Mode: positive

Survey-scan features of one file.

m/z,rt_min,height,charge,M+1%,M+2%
181.122,15.74,2.3e1,-,-,-
317.214,15.74,2.3e1,-,-,-
975.561,15.75,4.8e1,-,-,-
487.217,15.75,3.2e1,-,-,-
401.281,15.75,3.1e1,-,-,-
371.302,15.75,2.7e1,-,-,-
497.411,15.75,2.5e1,-,-,-
970.616,15.75,2.4e1,-,-,-
618.414,15.75,2.4e1,-,-,-
409.379,15.75,4.7e1,-,-,-
261.215,15.75,3.5e1,-,-,-
622.277,15.75,3.5e1,-,-,-
529.397,15.75,2.4e1,-,-,-
282.278,15.76,4.3e1,-,-,-
758.567,15.76,4.0e1,-,-,-
715.196,15.76,3.9e1,-,-,-
583.435,15.76,2.8e1,-,-,-
142.096,15.76,2.5e1,-,-,-
171.148,15.76,2.5e1,-,-,-
764.500,15.76,2.4e1,-,-,-
785.482,15.77,1.0e2,1,58,-
391.282,15.77,5.8e1,-,-,-
578.262,15.77,5.3e1,1,50,-
637.631,15.77,3.3e1,-,-,-
639.273,15.77,3.2e1,-,-,-
780.522,15.78,6.5e1,-,-,-
138.977,15.78,2.8e1,-,-,-
249.183,15.79,4.3e1,-,-,-
961.573,15.79,2.8e1,-,-,-
397.209,15.79,2.7e1,-,-,-
570.505,15.80,7.6e1,1,43,-
621.261,15.80,7.5e1,-,-,-
445.316,15.80,3.1e1,-,-,-
261.219,15.80,2.9e1,-,-,-
742.525,15.80,2.6e1,-,-,-
236.168,15.80,2.4e1,-,-,-
787.479,15.80,3.6e1,-,-,-
399.301,15.80,2.8e1,-,-,-
229.142,15.81,4.0e1,-,-,-
804.540,15.81,3.6e1,-,-,-
395.212,15.81,3.1e1,-,-,-
716.199,15.81,2.5e1,-,-,-
781.520,15.82,4.1e1,-,-,-
182.187,15.82,2.3e1,-,-,-
718.562,15.83,4.3e1,-,-,-
115.964,15.84,3.2e1,-,-,-
279.154,15.84,2.7e1,-,-,-
632.401,15.84,2.7e1,-,-,-
609.408,15.84,2.6e1,-,-,-
611.460,15.85,5.1e1,-,-,-
741.453,15.85,3.6e1,-,-,-
487.226,15.85,3.4e1,-,-,-
484.383,15.85,2.6e1,-,-,-
745.498,15.85,2.3e1,-,-,-
754.522,15.86,8.2e1,-,-,-
813.510,15.86,6.2e1,-,-,-
383.258,15.86,4.5e1,-,-,-
618.427,15.86,4.2e1,-,-,-
615.402,15.86,4.1e1,-,-,-
829.488,15.86,2.6e1,-,-,-
181.120,15.86,6.9e1,-,-,-
650.413,15.86,4.1e1,-,-,-
789.486,15.86,3.0e1,-,-,-
763.478,15.86,2.6e1,-,-,-
316.195,15.86,2.3e1,-,-,-
740.529,15.87,5.4e1,-,-,-
583.423,15.87,3.2e1,-,-,-
589.466,15.87,2.9e1,-,-,-
954.579,15.87,2.7e1,-,-,-
138.975,15.87,2.4e1,-,-,-
245.877,15.87,2.3e1,-,-,-
799.507,15.87,2.3e1,-,-,-
550.632,15.88,3.5e1,-,-,-
747.493,15.89,7.0e1,1,38,-
958.648,15.89,3.7e1,-,-,-
283.261,15.89,3.1e1,-,-,-
634.417,15.89,2.5e1,-,-,-
273.167,15.89,2.4e1,-,-,-
149.023,15.90,6.5e1,-,-,-
650.433,15.90,3.8e1,-,-,-
563.465,15.90,2.5e1,-,-,-
804.563,15.90,2.3e1,-,-,-
742.552,15.91,3.9e1,-,-,-
146.981,15.91,3.0e1,-,-,-
550.622,15.91,2.9e1,-,-,-
177.055,15.91,4.8e1,-,-,-
487.232,15.91,3.4e1,-,-,-
607.281,15.91,3.0e1,-,-,-
313.264,15.91,3.0e1,-,-,-
757.547,15.92,9.3e1,1,56,-
270.275,15.92,2.4e1,-,-,-
184.986,15.92,2.3e1,-,-,-
637.259,15.93,6.2e1,1,53,-
188.956,15.93,3.2e1,-,-,-
785.475,15.94,6.6e1,-,-,-
445.313,15.94,2.5e1,-,-,-
637.268,15.95,6.1e1,-,-,-
352.320,15.95,6.1e1,-,-,-
631.395,15.95,4.4e1,-,-,-
866.527,15.95,3.9e1,-,-,-
